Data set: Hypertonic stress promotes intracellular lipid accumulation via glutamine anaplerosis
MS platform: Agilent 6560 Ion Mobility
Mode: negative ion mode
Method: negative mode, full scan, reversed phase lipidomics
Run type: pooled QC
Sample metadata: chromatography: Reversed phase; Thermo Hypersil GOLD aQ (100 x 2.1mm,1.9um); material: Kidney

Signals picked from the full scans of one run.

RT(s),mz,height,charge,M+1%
958,176.998,1.2e4,-,-
958,744.955,1.0e4,-,-
958,905.840,9.7e3,-,-
958,834.654,9.5e3,-,-
958,983.063,9.2e3,-,-
958,1001.065,9.0e3,-,-
958,1091.062,8.1e3,-,-
959,241.007,1.6e4,-,-
959,245.002,1.3e4,-,-
959,162.983,1.2e4,-,-
959,763.716,8.5e3,-,-
959,947.865,8.3e3,-,-
960,244.986,1.6e4,-,-
960,209.003,1.4e4,-,-
960,873.054,1.0e4,-,-
960,173.045,8.7e3,-,-
960,285.207,8.5e3,-,-
961,903.825,1.1e4,-,-
961,854.626,9.6e3,-,-
961,155.071,9.5e3,-,-
961,635.628,9.4e3,-,-
962,940.687,2.3e4,1,58
962,982.668,8.1e3,-,-
963,829.799,2.2e4,1,55
963,760.622,1.7e4,1,54
964,633.618,9.3e3,-,-
965,264.995,1.1e4,-,-
965,833.661,9.6e3,-,-
966,876.681,2.2e4,1,49
966,831.807,1.7e4,1,50
966,1030.784,1.2e4,1,80
966,1687.363,1.1e4,1,105
967,799.669,2.4e4,1,53
967,239.059,1.5e4,-,-
967,745.740,1.3e4,-,-
967,757.743,1.1e4,-,-
967,806.767,9.8e3,-,-
967,854.656,9.5e3,-,-
968,577.592,1.6e4,-,-
968,995.665,1.3e4,-,-
968,833.611,1.1e4,-,-
968,337.005,1.0e4,-,-
968,956.655,9.1e3,-,-
968,836.630,7.8e3,-,-
969,863.653,1.3e4,-,-
969,866.663,1.2e4,-,-
969,891.831,9.2e3,-,-
970,847.805,2.2e4,-,-
970,896.641,1.0e4,-,-
970,1644.340,9.0e3,-,-
970,818.800,8.5e3,-,-
970,776.756,8.4e3,-,-
971,862.827,8.7e3,-,-
972,945.878,8.4e3,-,-
972,215.092,8.3e3,-,-
973,848.810,1.1e4,-,-
973,873.825,1.0e4,-,-
973,931.867,9.7e3,-,-
973,549.526,9.2e3,-,-
974,985.747,9.6e3,-,-
975,591.607,1.4e4,-,-
977,887.840,1.6e4,1,75
977,343.008,1.1e4,-,-
977,270.999,9.1e3,-,-
977,591.572,8.4e3,-,-
978,1014.786,1.6e4,1,70
978,773.773,1.4e4,-,-
978,251.001,1.0e4,-,-
978,663.630,9.0e3,-,-
979,680.655,2.3e4,-,-
979,292.995,1.1e4,-,-
979,255.004,9.9e3,-,-
981,250.994,9.6e3,-,-
981,1161.068,7.8e3,-,-
982,803.782,1.8e4,1,54
982,962.757,1.3e4,-,-
983,244.993,1.5e4,-,-
983,263.003,1.3e4,-,-
983,1016.801,9.2e3,-,-
983,791.598,8.1e3,-,-
984,266.988,1.1e4,-,-
984,369.034,1.1e4,-,-
984,1071.070,8.4e3,-,-
986,242.988,1.6e4,-,-
986,343.004,1.4e4,-,-
986,243.004,1.0e4,-,-
986,219.003,1.0e4,-,-
986,1163.067,7.9e3,-,-
987,1115.070,8.7e3,-,-
987,1205.076,8.0e3,-,-
987,675.665,7.8e3,-,-
988,264.991,1.5e4,-,-
988,812.653,1.2e4,-,-
988,267.006,1.1e4,-,-
988,218.988,1.1e4,-,-
989,875.842,2.1e4,1,59
989,990.787,1.3e4,-,-
989,1294.916,1.3e4,-,-
989,233.004,1.1e4,-,-
989,185.027,9.1e3,-,-
989,968.767,8.6e3,-,-
990,722.667,2.5e4,1,56
990,276.996,1.8e4,-,-
990,1006.781,1.3e4,1,64
990,485.022,1.2e4,-,-
990,1189.077,8.1e3,-,-
991,481.010,1.5e4,-,-
991,1194.923,1.3e4,-,-
991,337.027,1.2e4,-,-
992,1244.920,1.6e4,-,-
992,329.005,1.6e4,-,-
992,1032.799,1.4e4,1,64
992,270.999,1.2e4,-,-
992,1037.786,1.1e4,-,-
992,329.160,1.0e4,-,-
992,1175.074,8.4e3,-,-
993,964.773,2.5e4,1,67
993,631.025,1.4e4,-,-
994,585.028,1.3e4,-,-
994,871.846,1.1e4,-,-
994,1149.074,9.0e3,-,-
995,645.023,1.4e4,-,-
995,1185.078,8.8e3,-,-
995,1123.072,8.0e3,-,-
995,1125.072,7.8e3,-,-
996,847.051,1.3e4,-,-
996,251.003,1.1e4,-,-
996,1065.809,1.0e4,-,-
996,260.996,1.0e4,-,-
996,873.853,9.4e3,-,-
997,551.026,1.6e4,-,-
997,283.004,1.4e4,-,-
997,1013.777,1.3e4,-,-
997,966.787,1.2e4,-,-
997,1394.914,9.5e3,-,-
997,1081.070,9.5e3,-,-
997,1187.076,8.0e3,-,-
997,1127.075,8.0e3,-,-
998,1004.769,1.0e4,-,-
998,229.144,9.6e3,-,-
998,1105.070,9.0e3,-,-
999,417.013,1.7e4,-,-
999,272.997,1.2e4,-,-
999,787.788,1.1e4,-,-
999,1203.081,8.1e3,-,-
999,1139.073,7.8e3,-,-
1000,940.770,2.5e4,1,57
1000,587.027,1.6e4,-,-
1001,369.001,1.7e4,-,-
1001,419.014,1.7e4,-,-
1001,599.028,1.4e4,-,-
1001,343.007,1.1e4,-,-
1001,1016.804,8.9e3,-,-
1002,1008.799,2.3e4,1,73
1002,493.021,1.5e4,-,-
1002,619.639,1.4e4,-,-
1002,644.962,9.5e3,-,-
1002,1177.075,8.2e3,-,-
1003,623.032,1.5e4,-,-
1003,1143.074,8.7e3,-,-
1004,231.004,1.4e4,-,-
1004,745.040,1.4e4,-,-
1004,266.999,1.2e4,-,-
1005,433.014,2.0e4,-,-
1005,645.031,1.5e4,-,-
1005,292.998,1.4e4,-,-
1005,963.061,1.1e4,-,-
1005,1141.074,7.9e3,-,-
1006,467.017,1.5e4,-,-
1006,345.004,1.5e4,-,-
1006,844.609,1.4e4,-,-
1006,303.003,1.3e4,-,-
1006,252.991,1.1e4,-,-
1006,929.888,9.7e3,-,-
1006,1109.072,8.8e3,-,-
1007,531.015,1.6e4,-,-
1007,789.046,1.4e4,-,-
1007,907.057,1.2e4,-,-
1007,250.994,1.1e4,-,-
1007,212.998,9.8e3,-,-
1008,1344.910,1.3e4,-,-
1008,271.005,1.1e4,-,-
1009,286.998,1.8e4,-,-
1009,379.009,1.7e4,-,-
1009,336.999,1.5e4,-,-
1009,294.998,1.5e4,-,-
1009,347.007,1.2e4,-,-
1009,337.028,1.2e4,-,-
1009,1369.916,1.1e4,1,87
1009,898.690,1.0e4,-,-
1010,389.010,1.7e4,-,-
1010,1343.899,9.7e3,-,-
1011,194.989,2.3e4,-,-
1011,369.005,1.8e4,-,-
1011,361.008,1.6e4,-,-
1011,254.987,1.6e4,-,-
1011,609.031,1.5e4,-,-
1011,285.000,1.4e4,-,-
1011,304.997,1.4e4,-,-
1011,765.044,1.4e4,-,-
